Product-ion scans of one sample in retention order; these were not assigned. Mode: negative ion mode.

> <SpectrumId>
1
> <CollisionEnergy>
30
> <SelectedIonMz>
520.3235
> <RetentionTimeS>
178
| m/z (Th) | intensity |
| --- | --- |
| 72.9947 | 0.033 |
| 142.9754 | 0.038 |
| 218.1018 | 0.086 |
| 236.1149 | 0.059 |
| 257.2248 | 0.212 |
| 301.2140 | 1.000 |
| 301.2508 | 0.034 |
| 462.2912 | 0.387 |
| 464.3119 | 0.055 |
| 520.3268 | 0.081 |

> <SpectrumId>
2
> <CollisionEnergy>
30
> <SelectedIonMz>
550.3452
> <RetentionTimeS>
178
| m/z (Th) | intensity |
| --- | --- |
| 275.1938 | 0.343 |
| 275.2041 | 0.069 |
| 279.2311 | 0.277 |
| 281.2450 | 1.000 |
| 301.2179 | 0.180 |
| 325.3169 | 0.037 |
| 464.2997 | 0.178 |
| 492.3346 | 0.367 |
| 498.3338 | 0.139 |
| 500.3503 | 0.324 |
| 500.3711 | 0.093 |
| 512.2047 | 0.234 |
| 512.3477 | 0.187 |

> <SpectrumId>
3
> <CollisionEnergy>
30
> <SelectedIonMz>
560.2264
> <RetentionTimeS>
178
| m/z (Th) | intensity |
| --- | --- |
| 140.9206 | 0.014 |
| 197.9553 | 0.026 |
| 199.9564 | 0.031 |
| 242.0754 | 0.011 |
| 283.2602 | 0.381 |
| 285.2782 | 0.012 |
| 474.3407 | 0.034 |
| 508.3332 | 0.392 |
| 508.3921 | 0.014 |
| 510.3328 | 0.046 |
| 522.2600 | 0.621 |
| 522.3063 | 0.028 |
| 524.2547 | 1.000 |
| 524.3459 | 0.011 |

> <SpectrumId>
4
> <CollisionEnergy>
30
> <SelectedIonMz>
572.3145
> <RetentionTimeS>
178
| m/z (Th) | intensity |
| --- | --- |
| 218.1001 | 0.050 |
| 219.1070 | 0.011 |
| 236.1094 | 0.017 |
| 257.2246 | 0.066 |
| 258.2271 | 0.010 |
| 301.2152 | 1.000 |
| 302.2182 | 0.044 |
| 303.2239 | 0.058 |
| 475.2636 | 0.019 |
| 520.3199 | 0.325 |
| 522.3260 | 0.056 |
| 536.2189 | 0.015 |

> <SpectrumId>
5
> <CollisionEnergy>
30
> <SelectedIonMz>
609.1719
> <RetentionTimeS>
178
| m/z (Th) | intensity |
| --- | --- |
| 142.9628 | 0.051 |
| 144.9698 | 0.051 |
| 179.0542 | 0.085 |
| 253.0941 | 0.090 |
| 257.2211 | 0.113 |
| 301.2179 | 0.552 |
| 302.2152 | 0.405 |
| 303.2199 | 0.135 |
| 305.0979 | 0.049 |
| 332.1137 | 0.206 |
| 332.2595 | 0.052 |
| 440.1538 | 0.119 |
| 476.2959 | 0.123 |
| 483.1561 | 0.062 |
| 483.1900 | 0.124 |
| 484.1352 | 0.466 |
| 484.1699 | 0.093 |
| 512.1809 | 0.032 |
| 520.3145 | 0.258 |
| 521.3272 | 1.000 |
| 522.3267 | 0.097 |
| 523.3374 | 0.097 |
| 527.1388 | 0.260 |
| 530.1891 | 0.260 |
| 555.1782 | 0.100 |
| 557.3496 | 0.200 |
| 571.3052 | 0.253 |
| 573.2808 | 0.102 |

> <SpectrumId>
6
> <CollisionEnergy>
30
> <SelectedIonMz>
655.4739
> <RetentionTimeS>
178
| m/z (Th) | intensity |
| --- | --- |
| 92.9250 | 0.006 |
| 140.0108 | 0.010 |
| 569.3815 | 0.005 |
| 653.3772 | 0.006 |
| 655.4789 | 1.000 |

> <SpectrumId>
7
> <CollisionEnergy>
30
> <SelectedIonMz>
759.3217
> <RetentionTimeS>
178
| m/z (Th) | intensity |
| --- | --- |
| 655.4745 | 0.014 |
| 721.4365 | 0.010 |
| 756.9100 | 0.005 |
| 759.3226 | 1.000 |

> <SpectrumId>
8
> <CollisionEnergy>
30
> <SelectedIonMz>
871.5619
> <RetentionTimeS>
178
| m/z (Th) | intensity |
| --- | --- |
| 759.3264 | 0.115 |
| 871.5700 | 1.000 |

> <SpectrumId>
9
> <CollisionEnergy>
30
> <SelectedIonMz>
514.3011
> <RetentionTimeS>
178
| m/z (Th) | intensity |
| --- | --- |
| 193.9804 | 0.011 |
| 224.0685 | 0.031 |
| 239.2295 | 0.015 |
| 246.9755 | 0.012 |
| 375.2224 | 0.011 |
| 464.3130 | 1.000 |
| 464.4008 | 0.014 |

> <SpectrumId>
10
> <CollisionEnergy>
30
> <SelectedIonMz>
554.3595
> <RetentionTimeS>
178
| m/z (Th) | intensity |
| --- | --- |
| 59.0127 | 0.011 |
| 218.0952 | 0.013 |
| 218.1059 | 0.061 |
| 236.1110 | 0.023 |
| 255.2289 | 0.096 |
| 277.2101 | 0.034 |
| 279.2303 | 0.106 |
| 283.2599 | 0.600 |
| 284.2679 | 0.052 |
| 285.2564 | 0.030 |
| 457.2985 | 0.013 |
| 457.3164 | 0.038 |
| 480.3091 | 0.119 |
| 480.3374 | 0.055 |
| 494.2086 | 0.020 |
| 494.2351 | 0.033 |
| 502.2885 | 0.026 |
| 502.3762 | 1.000 |
| 504.3033 | 0.060 |
| 504.3823 | 0.185 |
| 510.3347 | 0.020 |
| 518.2272 | 0.057 |

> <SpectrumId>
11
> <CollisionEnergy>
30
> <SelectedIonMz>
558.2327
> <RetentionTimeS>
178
| m/z (Th) | intensity |
| --- | --- |
| 197.9568 | 0.024 |
| 281.2491 | 0.018 |
| 283.2632 | 0.435 |
| 506.3238 | 0.016 |
| 508.3362 | 0.553 |
| 520.2407 | 0.058 |
| 522.2568 | 1.000 |
| 558.2278 | 0.019 |

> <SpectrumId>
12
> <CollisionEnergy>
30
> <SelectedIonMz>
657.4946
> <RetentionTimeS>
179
| m/z (Th) | intensity |
| --- | --- |
| 140.0124 | 0.010 |
| 657.4977 | 1.000 |

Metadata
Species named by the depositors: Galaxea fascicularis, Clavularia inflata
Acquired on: ABI Sciex 6600 TripleTOF
Material: whole coral holobiont
Method: HILIC, negative mode
Time: 72 h
Treatment: heat stress (33 °C)
This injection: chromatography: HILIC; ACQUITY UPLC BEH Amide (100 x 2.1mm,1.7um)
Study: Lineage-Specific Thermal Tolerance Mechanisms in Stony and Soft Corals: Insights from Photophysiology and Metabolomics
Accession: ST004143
